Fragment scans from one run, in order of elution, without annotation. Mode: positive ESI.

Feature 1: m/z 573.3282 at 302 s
{"peak_list": [[95.0883, 18], [123.0820, 37], [124.0805, 19], [125.0970, 14], [127.0761, 15], [141.0902, 25], [151.0757, 17], [155.1069, 15], [161.1010, 19], [171.1023, 33], [227.1294, 48], [233.0811, 25], [241.1961, 17], [243.1267, 14], [261.1106, 100], [297.2047, 15], [337.1060, 92], [338.1012, 16], [351.2259, 21], [365.1355, 33], [369.2284, 23], [370.2375, 20], [385.2254, 21], [387.2009, 20], [387.2279, 34], [388.2312, 14], [395.2466, 17], [397.2287, 27], [399.2416, 15], [413.2185, 30], [535.3171, 14], [552.3290, 14], [555.3157, 83], [556.3237, 36], [557.3499, 15], [570.3585, 20]]}

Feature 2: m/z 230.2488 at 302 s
{"peak_list": [[95.0902, 25], [99.0860, 25], [105.0360, 27], [114.0623, 8], [126.0585, 16], [141.0948, 26], [142.9997, 17], [149.0992, 17], [150.0649, 28], [169.1224, 25], [174.9603, 15], [191.1480, 18], [197.1001, 24], [209.0681, 24], [209.1342, 23], [211.1312, 25], [211.1672, 18], [212.1579, 5], [212.2361, 19], [213.1174, 17], [215.0634, 16], [217.1236, 19], [219.0730, 16], [230.2483, 100]]}

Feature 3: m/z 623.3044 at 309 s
{"peak_list": [[165.0574, 7], [209.0782, 19], [225.0795, 8], [227.1341, 9], [227.1644, 10], [229.0621, 8], [237.1168, 7], [245.1344, 9], [255.1372, 7], [261.1900, 8], [265.1502, 8], [277.1467, 7], [278.1968, 9], [317.2271, 7], [337.1039, 21], [381.1820, 7], [385.2019, 7], [389.1668, 15], [395.2312, 9], [435.2039, 10], [437.2150, 13], [440.2169, 7], [441.3322, 10], [477.2913, 7], [479.2869, 7], [486.3019, 8], [551.3896, 7], [565.5110, 8], [578.2706, 7], [587.3492, 8], [609.3794, 9], [620.3687, 9], [621.3696, 16], [621.4045, 9], [621.4146, 16], [623.3064, 100]]}

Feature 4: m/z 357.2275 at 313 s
{"peak_list": [[87.0484, 18], [95.0495, 18], [97.1043, 18], [99.0820, 17], [105.0333, 30], [107.0946, 17], [109.1038, 16], [113.0962, 28], [118.0911, 17], [125.0979, 56], [139.0784, 18], [149.0600, 70], [149.0944, 19], [155.0116, 18], [155.1057, 20], [159.0597, 19], [161.0970, 18], [163.0750, 100], [170.0906, 18], [178.1697, 22], [184.0715, 23], [206.0894, 17], [224.1363, 16], [227.1313, 17], [242.1078, 17], [244.7317, 18], [254.1155, 19], [273.2221, 18], [307.1952, 18], [322.2210, 17], [324.1294, 21], [324.1974, 35], [326.1547, 21], [347.1582, 18], [355.2818, 25], [357.2298, 88]]}

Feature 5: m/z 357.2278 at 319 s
{"peak_list": [[99.0440, 20], [99.0622, 19], [109.1047, 28], [113.0645, 23], [125.0961, 16], [127.1133, 47], [139.1174, 19], [151.1183, 17], [153.0945, 26], [155.1106, 19], [155.1453, 17], [163.0771, 95], [164.0830, 19], [177.1232, 21], [179.0821, 17], [179.1476, 19], [189.1305, 17], [198.1201, 19], [199.1287, 17], [202.0907, 18], [206.1065, 22], [209.1245, 18], [221.1257, 19], [233.2267, 17], [243.1854, 21], [245.0646, 19], [253.1879, 17], [266.1349, 18], [306.2447, 34], [309.1425, 21], [312.2049, 20], [321.2440, 19], [341.2278, 32], [350.1909, 18], [355.1802, 20], [357.2277, 100]]}

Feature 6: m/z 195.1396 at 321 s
{"peak_list": [[81.0732, 25], [89.0593, 14], [91.0552, 22], [93.0687, 21], [95.0456, 15], [95.0863, 42], [108.0895, 25], [109.0630, 18], [111.0820, 22], [117.0690, 18], [121.0974, 20], [134.0742, 16], [135.0797, 16], [135.1190, 18], [149.1306, 22], [150.0936, 20], [153.9466, 14], [155.0709, 22], [157.1000, 16], [160.1219, 22], [167.0739, 33], [171.9623, 22], [182.0889, 22], [183.0963, 27], [195.1358, 100]]}

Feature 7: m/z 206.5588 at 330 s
{"peak_list": [[75.8819, 9], [105.0352, 100], [106.0409, 13], [107.0114, 7], [121.1282, 11], [125.9827, 10], [127.0649, 14], [143.0854, 13], [147.1154, 9], [149.1138, 10], [160.9921, 54], [161.0289, 7], [165.1109, 10], [170.1737, 8], [179.0034, 19], [180.0054, 7], [180.8492, 9], [187.1183, 10], [189.0321, 11], [192.0975, 7], [194.1058, 10], [194.9598, 12], [195.0520, 45], [196.0538, 12], [197.0119, 47], [197.0359, 10], [199.0194, 7], [204.0517, 11], [205.0150, 7], [205.0491, 12]]}

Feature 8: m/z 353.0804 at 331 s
{"peak_list": [[89.0593, 21], [100.0480, 22], [105.0727, 22], [111.0811, 19], [114.0899, 18], [121.0647, 22], [123.0413, 19], [123.0876, 20], [127.1120, 28], [133.1047, 21], [137.1021, 21], [147.1178, 24], [161.1348, 23], [165.0930, 21], [193.1624, 19], [194.1306, 21], [221.0665, 19], [235.1676, 21], [247.1947, 21], [263.1629, 19], [264.7067, 24], [279.2367, 23], [291.1968, 25], [292.2459, 18], [302.2225, 22], [307.2405, 22], [314.1821, 24], [330.8386, 19], [331.1946, 19], [333.2693, 20], [335.2140, 21], [337.2335, 22], [351.1722, 21], [351.2119, 44], [351.2550, 21], [353.0800, 100]]}

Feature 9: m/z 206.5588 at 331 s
{"peak_list": [[83.0774, 10], [100.9928, 7], [104.0624, 10], [105.0350, 100], [106.0367, 11], [123.0832, 14], [132.0175, 9], [138.0558, 8], [140.0342, 9], [144.9964, 8], [149.0968, 8], [160.9305, 10], [160.9926, 18], [164.9729, 7], [165.9954, 9], [173.1010, 7], [173.1245, 10], [179.0031, 47], [180.0110, 7], [186.0470, 10], [188.0222, 12], [195.0493, 46], [196.1161, 10], [197.0144, 17], [197.1252, 10], [198.0557, 9], [201.0126, 9], [203.9688, 12], [204.0690, 13], [205.0206, 7]]}

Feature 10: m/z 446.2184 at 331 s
{"peak_list": [[86.0987, 17], [100.0759, 8], [121.1062, 7], [130.1621, 15], [131.1646, 8], [132.1033, 100], [133.1059, 18], [134.1089, 8], [146.0804, 8], [149.0619, 23], [149.0830, 7], [149.1308, 8], [150.0627, 16], [151.0997, 11], [190.0995, 8], [197.1336, 8], [201.1513, 18], [227.1703, 8], [245.1373, 9], [245.1570, 8], [246.1457, 10], [271.1407, 7], [283.1556, 8], [323.2531, 8], [369.1799, 7], [380.1500, 8], [399.2444, 7], [402.3487, 8], [425.2880, 7], [426.3628, 8], [427.2707, 9], [427.3198, 8], [428.2655, 8], [428.3231, 7], [429.2759, 9], [444.3593, 11]]}

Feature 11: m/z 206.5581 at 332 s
{"peak_list": [[82.9578, 8], [94.0752, 9], [100.9908, 6], [105.0353, 100], [106.0409, 8], [109.0175, 8], [134.0927, 10], [160.9910, 28], [161.0364, 2], [162.9873, 5], [165.9958, 8], [166.1162, 11], [166.9166, 4], [179.0016, 26], [195.0485, 23], [195.9797, 9], [196.2358, 5], [197.0128, 22], [197.8599, 3], [204.0616, 9], [205.0177, 10]]}

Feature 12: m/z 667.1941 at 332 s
{"peak_list": [[96.0522, 3], [125.0991, 3], [133.0909, 3], [135.1168, 4], [151.1110, 3], [155.1081, 3], [176.1218, 3], [187.8204, 3], [219.1288, 3], [223.1343, 4], [265.1725, 3], [272.0732, 3], [281.1608, 3], [307.2283, 3], [337.1057, 18], [338.1094, 3], [349.2084, 3], [351.2518, 4], [353.0804, 100], [353.2345, 3], [354.0811, 20], [354.6543, 3], [355.0826, 13], [355.2179, 3], [356.0783, 3], [374.2325, 3], [410.2747, 3], [463.2684, 4], [472.2575, 4], [613.3541, 3], [633.3956, 3], [664.3799, 4], [664.4173, 3], [665.2557, 3], [665.3340, 4], [667.2008, 3]]}

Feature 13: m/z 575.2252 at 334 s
{"peak_list": [[95.0864, 11], [99.0477, 6], [99.0781, 5], [150.0629, 5], [153.0950, 6], [171.1007, 8], [177.1110, 8], [189.1121, 9], [191.1096, 9], [196.8407, 6], [214.1374, 5], [227.1304, 13], [245.1407, 11], [261.1112, 58], [262.1124, 11], [263.1217, 6], [272.7527, 5], [275.1645, 6], [277.1495, 6], [277.1731, 6], [299.0378, 6], [315.2791, 5], [330.1269, 6], [337.1065, 100], [337.2764, 8], [338.1104, 25], [386.2169, 6], [399.2344, 7], [403.2427, 6], [415.2009, 7], [457.2075, 8], [529.3066, 5], [554.3370, 6], [555.3605, 7], [559.3772, 10], [573.3438, 7]]}

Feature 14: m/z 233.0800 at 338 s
{"peak_list": [[101.0238, 24], [102.0314, 22], [103.0267, 11], [113.9668, 24], [161.0188, 25], [165.0981, 13], [169.0836, 18], [181.9979, 15], [193.1155, 19], [214.1839, 24], [215.1771, 12], [216.1376, 10], [225.0390, 6], [229.0710, 13], [229.7846, 24], [233.0819, 100]]}

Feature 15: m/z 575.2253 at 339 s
{"peak_list": [[95.0845, 4], [99.0821, 5], [105.0300, 5], [105.0728, 5], [151.0842, 5], [167.1068, 5], [168.0977, 5], [171.1190, 7], [189.1262, 5], [227.1310, 11], [245.1438, 7], [261.1107, 40], [262.1125, 14], [263.1134, 4], [279.1757, 4], [279.2388, 6], [313.2714, 7], [333.2115, 5], [337.1061, 100], [337.2350, 6], [338.1074, 28], [349.2321, 6], [361.2353, 5], [365.1328, 5], [387.2513, 4], [397.3058, 8], [399.2388, 5], [401.2412, 7], [511.3411, 4], [539.3639, 8], [542.3568, 5], [555.3453, 5], [557.3397, 6], [559.3553, 4], [572.3164, 6], [573.3309, 5]]}

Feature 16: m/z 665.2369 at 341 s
{"peak_list": [[113.1005, 3], [125.0994, 3], [126.1055, 3], [149.0993, 2], [163.0775, 4], [223.1317, 2], [229.0760, 3], [232.0958, 2], [240.1077, 2], [249.1146, 2], [257.0842, 2], [271.2773, 3], [279.0230, 2], [310.3246, 2], [321.9037, 2], [327.7833, 2], [337.1068, 60], [337.2356, 4], [338.1082, 15], [349.1980, 2], [351.1226, 100], [351.2101, 4], [351.2560, 3], [352.1246, 39], [353.0809, 34], [353.1263, 2], [354.0825, 6], [396.2751, 3], [407.2862, 2], [506.3158, 3], [629.3678, 3], [646.3702, 2], [662.4038, 4], [662.4432, 3], [663.3454, 5], [665.2327, 3]]}

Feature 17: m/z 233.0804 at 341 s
{"peak_list": [[96.9213, 12], [101.0248, 8], [116.9832, 5], [117.0434, 13], [128.0596, 6], [160.9937, 11], [161.9966, 9], [163.0737, 8], [179.0573, 8], [182.9809, 2], [191.1179, 8], [197.0053, 5], [199.1485, 13], [200.8916, 1], [204.1166, 11], [215.0285, 6], [215.1860, 6], [233.0809, 100]]}

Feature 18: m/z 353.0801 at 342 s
{"peak_list": [[82.0730, 3], [91.0565, 7], [95.0554, 4], [101.0587, 4], [119.0824, 3], [121.0997, 3], [125.1362, 3], [141.1303, 4], [147.0889, 3], [149.1367, 4], [151.1501, 3], [152.0999, 4], [153.1016, 3], [163.0711, 4], [181.1300, 3], [189.1606, 4], [197.1308, 4], [209.1486, 3], [219.1083, 4], [225.2269, 4], [236.1381, 3], [243.1730, 4], [251.1297, 4], [263.2384, 4], [271.0283, 3], [273.8995, 4], [313.1837, 16], [317.8114, 4], [318.2439, 3], [331.1963, 25], [331.6564, 3], [333.1460, 4], [335.2798, 5], [336.2870, 4], [351.1211, 100], [353.0762, 9]]}

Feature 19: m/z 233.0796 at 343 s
{"peak_list": [[82.9379, 15], [99.0622, 12], [100.9389, 2], [101.0248, 6], [105.0345, 16], [119.0889, 12], [137.1347, 16], [149.0944, 17], [161.0958, 17], [176.8904, 7], [183.0265, 9], [187.1101, 16], [215.1217, 17], [216.7840, 7], [217.2087, 17], [218.0679, 9], [233.0788, 100]]}

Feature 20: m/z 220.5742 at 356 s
{"peak_list": [[95.0844, 13], [96.0912, 13], [103.8476, 19], [105.0334, 100], [112.9927, 17], [124.1109, 19], [151.0695, 23], [160.0390, 11], [160.9942, 52], [161.0238, 19], [163.1143, 17], [178.1300, 16], [179.0020, 74], [182.9969, 17], [185.1222, 20], [194.9708, 15], [197.0124, 23], [197.0973, 19], [199.0642, 19], [200.1849, 15], [201.0719, 18], [201.1677, 14], [203.1803, 14], [209.0638, 83], [212.9934, 19], [215.0280, 17], [218.0737, 11], [219.0730, 15]]}

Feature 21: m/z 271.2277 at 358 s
{"peak_list": [[83.0887, 16], [95.0882, 31], [97.1004, 14], [98.9157, 13], [99.0891, 15], [109.1028, 13], [111.1189, 16], [113.0580, 13], [113.0973, 16], [121.0995, 14], [122.1057, 13], [124.1218, 14], [127.1141, 17], [139.1134, 16], [147.1159, 18], [155.1414, 23], [155.1585, 19], [176.0821, 18], [192.1413, 14], [197.1613, 14], [206.2059, 13], [210.1817, 14], [211.1021, 14], [217.1901, 20], [225.1551, 13], [229.2392, 15], [229.9742, 15], [235.1338, 14], [235.2052, 22], [236.2128, 16], [237.2188, 14], [241.0971, 15], [253.2200, 28], [254.2206, 14], [255.1144, 13], [271.2259, 100]]}

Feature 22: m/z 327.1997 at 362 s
{"peak_list": [[91.0553, 49], [92.0558, 20], [105.0331, 19], [105.0727, 17], [111.0799, 16], [111.1155, 16], [119.0953, 22], [128.1180, 17], [137.1299, 20], [141.1254, 23], [146.0563, 24], [147.1177, 17], [149.0579, 18], [155.1824, 19], [159.0120, 16], [169.0111, 17], [170.1269, 22], [177.0728, 17], [185.0252, 40], [186.0266, 16], [197.1474, 20], [200.0441, 22], [202.1246, 19], [227.0743, 17], [229.1159, 18], [238.2259, 23], [249.2209, 18], [258.1017, 20], [263.2369, 18], [291.1952, 18], [305.2018, 16], [307.2253, 31], [307.2508, 19], [309.2446, 17], [325.1393, 20], [327.1993, 100]]}

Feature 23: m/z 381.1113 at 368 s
{"peak_list": [[81.0693, 8], [97.0680, 4], [103.0509, 5], [111.0464, 4], [127.1142, 6], [149.0992, 6], [151.0744, 6], [153.0920, 5], [159.1149, 6], [163.0787, 5], [177.1628, 4], [192.1332, 4], [195.8768, 5], [196.1300, 10], [197.1894, 6], [203.1746, 5], [205.1943, 4], [212.8998, 5], [240.3047, 4], [247.1041, 5], [266.0247, 5], [282.2832, 5], [289.2562, 5], [303.2360, 5], [322.9030, 5], [323.2281, 6], [345.2755, 4], [347.2216, 7], [362.2999, 9], [363.2036, 4], [363.2301, 5], [363.3214, 6], [365.2586, 4], [365.2865, 4], [379.2164, 6], [381.1101, 100]]}

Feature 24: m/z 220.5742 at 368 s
{"peak_list": [[75.9616, 17], [95.0863, 15], [99.0840, 10], [105.0344, 100], [105.0646, 16], [106.0379, 20], [123.0457, 14], [131.0031, 10], [147.9823, 19], [153.8653, 10], [160.9950, 11], [161.9925, 13], [163.0765, 53], [164.0765, 21], [165.0955, 13], [172.1241, 15], [173.0539, 13], [173.1402, 15], [177.1337, 11], [178.0530, 9], [179.0042, 67], [179.0233, 15], [182.9727, 14], [196.9578, 9], [197.0140, 11], [198.0138, 15], [200.1792, 18], [201.9947, 16], [203.1887, 16], [207.0580, 9], [208.7693, 17], [209.0221, 21], [209.0654, 59], [209.0903, 16], [215.0261, 38], [218.0673, 40]]}

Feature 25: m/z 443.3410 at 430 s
{"peak_list": [[95.0880, 3], [121.0996, 2], [131.0872, 3], [132.1037, 3], [153.0944, 2], [155.1007, 2], [159.0245, 2], [159.1160, 3], [161.1383, 3], [163.1192, 3], [163.1523, 3], [173.1323, 3], [179.0666, 2], [181.0530, 2], [195.1250, 2], [211.1478, 3], [221.2379, 3], [233.0791, 3], [233.1415, 3], [239.1504, 3], [251.1757, 3], [267.1729, 3], [285.1900, 3], [311.2396, 2], [317.2161, 3], [340.7320, 3], [343.1656, 3], [371.1636, 4], [381.3533, 5], [382.3429, 3], [398.3589, 3], [423.3450, 3], [440.3772, 3], [441.3274, 3], [441.3745, 3], [443.3419, 100]]}

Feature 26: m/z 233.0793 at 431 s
{"peak_list": [[139.9070, 6], [160.9933, 4], [161.1296, 7], [178.0661, 8], [209.0822, 7], [221.0781, 10], [221.1254, 9], [233.0804, 100]]}

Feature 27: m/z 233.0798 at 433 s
{"peak_list": [[101.0586, 10], [110.0701, 14], [115.9639, 9], [129.0918, 10], [133.0174, 13], [159.1222, 7], [170.0930, 7], [180.9479, 7], [183.2200, 1], [188.0028, 8], [188.0274, 4], [190.0034, 10], [206.0035, 4], [213.1114, 7], [215.0427, 7], [215.1301, 8], [233.0806, 100]]}

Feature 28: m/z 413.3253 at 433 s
{"peak_list": [[84.0458, 5], [95.0804, 5], [97.1032, 9], [119.0914, 6], [121.1017, 5], [125.1004, 6], [139.1132, 6], [147.0815, 5], [147.1200, 8], [155.1030, 7], [157.1003, 6], [159.0645, 5], [159.1205, 5], [161.0943, 5], [201.1364, 6], [207.2089, 5], [213.1636, 5], [241.1526, 5], [248.7189, 5], [252.1858, 5], [253.2002, 9], [269.2048, 5], [287.2477, 5], [304.1744, 7], [307.2610, 6], [308.1781, 5], [320.1542, 5], [325.2824, 7], [338.7458, 5], [342.1717, 7], [393.3457, 7], [395.2619, 6], [395.3441, 5], [411.3605, 18], [411.4468, 6], [413.3257, 100]]}

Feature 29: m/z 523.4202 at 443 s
{"peak_list": [[87.0483, 28], [89.0603, 57], [97.1012, 27], [113.1348, 54], [117.0883, 27], [123.0499, 33], [133.0880, 100], [135.0958, 27], [145.1007, 30], [166.0827, 28], [171.1316, 32], [175.1377, 27], [177.1120, 89], [181.1244, 32], [199.1488, 28], [209.0793, 28], [221.1396, 36], [239.1009, 28], [239.1586, 27], [245.2292, 27], [255.1969, 33], [283.1743, 27], [327.2029, 88], [329.3068, 62], [339.1080, 28], [347.1836, 29], [383.2370, 28], [391.3415, 30], [485.3630, 27], [490.3202, 28], [509.3968, 67], [510.4098, 37], [520.3383, 28], [521.3405, 38], [521.3787, 53], [523.4216, 83]]}

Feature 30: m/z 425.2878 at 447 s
{"peak_list": [[126.0918, 4], [127.1521, 4], [145.1015, 4], [173.0771, 4], [180.9901, 8], [182.0325, 5], [189.1712, 6], [192.1853, 4], [199.1536, 4], [203.1856, 5], [213.1171, 4], [222.0249, 4], [227.1490, 4], [235.1428, 4], [237.0948, 5], [239.1777, 5], [257.1907, 5], [271.2046, 4], [276.2036, 4], [293.1257, 6], [298.2538, 4], [303.2631, 4], [310.1004, 4], [316.2639, 4], [344.1086, 4], [352.2842, 4], [368.1982, 4], [369.3473, 4], [385.3508, 4], [406.3585, 7], [407.3456, 5], [407.7010, 4], [409.3307, 6], [423.2783, 10], [423.3088, 4], [425.2881, 100]]}

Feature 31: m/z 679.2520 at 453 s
{"peak_list": [[97.0680, 6], [101.0946, 6], [105.0747, 6], [112.0752, 6], [124.0864, 7], [131.1054, 6], [133.0837, 6], [152.1488, 6], [155.1056, 6], [165.0597, 6], [168.1052, 6], [201.1507, 6], [222.1614, 6], [228.1300, 9], [231.1787, 6], [267.1346, 6], [295.2270, 6], [299.1612, 6], [300.3624, 6], [337.1057, 39], [337.1686, 6], [338.1085, 13], [365.0659, 6], [365.1360, 100], [366.1387, 25], [399.3634, 6], [407.2280, 8], [420.3865, 6], [429.2861, 6], [441.7149, 7], [455.3513, 6], [663.4473, 7], [676.4665, 6], [676.9152, 6], [677.4881, 20], [677.5671, 6]]}

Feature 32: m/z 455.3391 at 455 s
{"peak_list": [[76.0413, 12], [89.0256, 12], [93.0733, 11], [95.0852, 13], [97.0641, 15], [107.0854, 12], [109.1024, 21], [113.1322, 11], [123.1273, 13], [125.1406, 12], [144.0953, 11], [146.0972, 12], [155.1074, 12], [157.0952, 11], [180.1761, 11], [189.1305, 19], [189.1633, 22], [206.0751, 13], [241.1992, 11], [261.2218, 12], [269.1888, 14], [279.2386, 11], [325.2907, 21], [344.3083, 12], [350.7901, 11], [387.2839, 11], [418.3326, 12], [421.3563, 13], [421.4349, 11], [435.3568, 24], [436.3599, 13], [437.3370, 13], [452.5169, 23], [453.3430, 20], [453.5258, 25], [455.3409, 100]]}

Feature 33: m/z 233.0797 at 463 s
{"peak_list": [[140.0716, 5], [149.9425, 5], [186.1348, 7], [202.9986, 4], [220.2128, 1], [233.0804, 100]]}

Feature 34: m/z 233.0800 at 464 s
{"peak_list": [[90.9907, 1], [122.0267, 1], [127.8931, 1], [152.0483, 9], [152.1317, 4], [172.1162, 11], [183.8691, 10], [215.1274, 6], [233.0805, 100]]}

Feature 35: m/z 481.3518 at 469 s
{"peak_list": [[95.0856, 9], [97.1044, 15], [123.0455, 9], [125.0964, 33], [136.0843, 10], [138.1350, 8], [149.1039, 8], [153.0205, 8], [155.0387, 10], [155.1030, 8], [171.1048, 18], [176.8638, 8], [183.1016, 9], [187.1235, 9], [188.1092, 9], [189.1176, 9], [227.1323, 18], [233.1535, 8], [240.1411, 8], [270.3215, 8], [298.3522, 9], [299.3536, 8], [305.2641, 12], [310.2861, 8], [312.3064, 8], [357.2193, 8], [362.2188, 8], [362.7411, 8], [404.3565, 8], [438.9989, 8], [447.3742, 11], [465.3913, 15], [466.3842, 8], [467.3859, 12], [479.3326, 14], [481.3487, 100]]}

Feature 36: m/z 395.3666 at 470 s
{"peak_list": [[89.0761, 10], [91.0540, 10], [95.0842, 12], [105.0695, 24], [110.1035, 11], [133.1022, 12], [139.1485, 12], [145.1008, 26], [146.1018, 11], [147.1159, 11], [151.1474, 11], [158.1206, 13], [159.1205, 31], [160.1242, 12], [171.1151, 15], [177.1642, 14], [189.1629, 18], [195.1238, 16], [199.1423, 15], [201.1532, 10], [224.9044, 10], [227.1867, 10], [235.2495, 10], [247.2411, 11], [260.1654, 11], [275.2759, 28], [300.2725, 11], [305.1076, 10], [305.2430, 10], [343.2719, 11], [377.2478, 11], [377.3330, 15], [378.3315, 10], [393.2950, 36], [393.4536, 11], [395.3670, 100]]}

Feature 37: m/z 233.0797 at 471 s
{"peak_list": [[171.8134, 1], [172.9880, 3], [173.0586, 7], [173.1162, 1], [173.1371, 2], [174.0643, 10], [190.0414, 5], [231.1268, 11], [233.0788, 100]]}

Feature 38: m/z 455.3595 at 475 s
{"peak_list": [[95.0849, 41], [98.0260, 18], [107.0852, 16], [109.1045, 26], [111.1196, 16], [123.1204, 33], [139.0781, 23], [143.0732, 23], [151.1452, 19], [152.9737, 19], [161.0917, 16], [167.1099, 22], [171.1157, 15], [179.1819, 15], [190.1184, 16], [201.1718, 16], [220.2187, 18], [227.1381, 16], [247.0505, 16], [248.2017, 15], [256.2173, 18], [279.2116, 17], [315.2289, 15], [325.2911, 23], [333.2324, 16], [377.3161, 24], [391.8701, 17], [411.3659, 16], [437.3343, 18], [437.3654, 19], [450.4981, 16], [452.3739, 16], [453.2491, 17], [453.3759, 31], [453.5269, 17], [455.3641, 100]]}

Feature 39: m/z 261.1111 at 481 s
{"peak_list": [[146.0729, 11], [153.0917, 7], [165.1080, 2], [177.1705, 11], [184.0954, 11], [185.1381, 8], [191.1477, 5], [194.1635, 6], [200.1564, 8], [201.8983, 4], [207.1475, 10], [209.1599, 8], [210.1355, 7], [216.9885, 6], [219.0873, 8], [221.9005, 7], [222.1196, 10], [227.1609, 5], [232.0165, 9], [232.1467, 8], [238.9964, 9], [251.2742, 5], [257.9161, 5], [261.1121, 100]]}

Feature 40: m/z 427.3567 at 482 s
{"peak_list": [[123.1128, 33], [125.1315, 39], [135.1156, 41], [137.1321, 21], [149.0999, 19], [149.1341, 19], [151.0521, 24], [155.1500, 25], [157.0874, 20], [175.1501, 25], [177.1678, 21], [179.1393, 19], [195.1415, 21], [205.1944, 25], [207.1934, 27], [211.2377, 25], [215.1417, 24], [215.1833, 19], [216.1079, 21], [219.1844, 20], [231.2168, 19], [233.1503, 20], [245.1887, 30], [247.2079, 32], [339.2837, 19], [362.3069, 35], [370.3107, 23], [393.1501, 22], [393.2628, 28], [393.3630, 26], [407.3660, 38], [408.3570, 33], [409.3478, 45], [411.3593, 37], [425.3399, 52], [427.3525, 100]]}

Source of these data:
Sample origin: Homo sapiens
Acquired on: maXis
Preparation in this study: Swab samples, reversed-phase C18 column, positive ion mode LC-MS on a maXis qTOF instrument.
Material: skin swab, foot
Method: C18 column, positive mode, maXis
Title: Surferbiome Morocco
Keywords: surferbiome, americangut
MassIVE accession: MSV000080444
